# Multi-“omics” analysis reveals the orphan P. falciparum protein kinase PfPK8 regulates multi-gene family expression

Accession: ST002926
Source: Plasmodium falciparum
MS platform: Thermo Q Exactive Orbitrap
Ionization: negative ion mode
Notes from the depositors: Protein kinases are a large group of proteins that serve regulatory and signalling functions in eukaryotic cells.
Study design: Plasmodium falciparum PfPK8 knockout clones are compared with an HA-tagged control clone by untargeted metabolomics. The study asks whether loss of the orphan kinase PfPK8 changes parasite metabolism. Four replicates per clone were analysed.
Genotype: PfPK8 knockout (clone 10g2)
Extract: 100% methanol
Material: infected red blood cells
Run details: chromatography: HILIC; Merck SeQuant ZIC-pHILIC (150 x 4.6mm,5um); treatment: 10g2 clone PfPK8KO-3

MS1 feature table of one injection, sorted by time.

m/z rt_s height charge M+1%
580.814 1571 1.3e5 - -
136.983 1571 1.2e5 - -
166.972 1572 4.2e5 - -
767.414 1572 3.7e5 - -
560.316 1572 3.5e5 2 86
315.401 1572 2.3e5 - -
242.947 1572 1.4e5 - -
141.982 1572 1.3e5 - -
100.974 1572 1.3e5 - -
196.968 1572 9.8e4 - -
400.781 1572 8.7e4 - -
250.940 1573 5.0e5 - -
643.797 1573 4.7e5 - -
1098.654 1573 4.7e5 - -
754.083 1573 4.4e5 - -
145.979 1573 4.1e5 - -
950.689 1573 3.9e5 - -
185.971 1573 3.6e5 - -
864.722 1573 3.3e5 - -
758.756 1573 3.1e5 - -
1116.636 1573 2.7e5 - -
515.851 1573 2.6e5 - -
261.918 1573 2.6e5 - -
716.789 1573 2.5e5 - -
258.942 1573 2.3e5 - -
486.855 1573 1.2e5 - -
356.885 1573 1.2e5 - -
100.002 1573 9.2e4 - -
303.909 1574 4.6e5 - -
652.788 1574 4.5e5 - -
537.832 1574 3.9e5 - -
613.298 1574 3.6e5 - -
91.639 1574 3.4e5 - -
663.807 1574 3.4e5 - -
580.314 1574 3.4e5 - -
473.858 1574 3.3e5 - -
610.824 1574 3.1e5 - -
895.367 1574 2.8e5 - -
674.796 1574 2.6e5 - -
822.754 1574 2.5e5 - -
772.245 1574 2.4e5 - -
145.984 1574 1.8e5 - -
800.772 1574 1.2e5 - -
335.398 1574 1.1e5 - -
100.218 1574 8.9e4 - -
180.926 1574 7.7e4 - -
789.404 1575 3.9e5 - -
707.770 1575 3.8e5 - -
970.687 1575 3.6e5 - -
739.261 1575 3.1e5 - -
648.117 1575 3.0e5 - -
749.761 1575 2.9e5 - -
666.280 1575 2.8e5 2 89
186.972 1575 2.7e5 - -
886.725 1575 2.6e5 - -
833.744 1575 2.5e5 - -
454.352 1575 1.2e5 - -
296.906 1576 4.4e5 - -
983.672 1576 3.9e5 - -
111.020 1576 3.8e5 - -
838.058 1576 3.2e5 - -
970.680 1576 3.1e5 - -
813.735 1576 2.7e5 - -
860.047 1576 2.7e5 - -
686.277 1576 2.6e5 2 116
655.289 1576 2.4e5 - -
633.296 1576 2.4e5 - -
103.412 1576 1.7e5 - -
485.853 1576 1.4e5 - -
732.093 1577 4.8e5 - -
696.776 1577 4.7e5 - -
780.766 1577 3.4e5 - -
128.981 1577 3.3e5 - -
164.964 1577 2.3e5 - -
873.378 1577 2.1e5 - -
878.210 1577 1.1e5 - -
188.969 1578 2.4e5 - -
122.952 1578 1.8e5 - -
792.243 1578 1.3e5 - -
196.968 1578 6.7e4 - -
140.990 1579 1.8e5 - -
548.825 1579 1.7e5 - -
334.842 1579 1.4e5 - -
166.938 1579 1.2e5 - -
182.988 1579 7.8e4 - -
154.994 1579 7.6e4 - -
100.993 1581 4.3e5 - -
855.723 1581 1.3e5 - -
1003.670 1581 1.1e5 - -
1142.616 1581 9.3e4 - -
966.012 1581 7.2e4 - -
115.001 1582 1.5e5 - -
1001.331 1582 1.0e5 - -
91.022 1582 9.7e4 - -
88.040 1582 7.4e4 - -
142.983 1582 7.3e4 - -
96.970 1583 1.4e5 - -
112.979 1583 1.2e5 - -
112.975 1583 1.1e5 - -
222.915 1584 8.1e4 - -
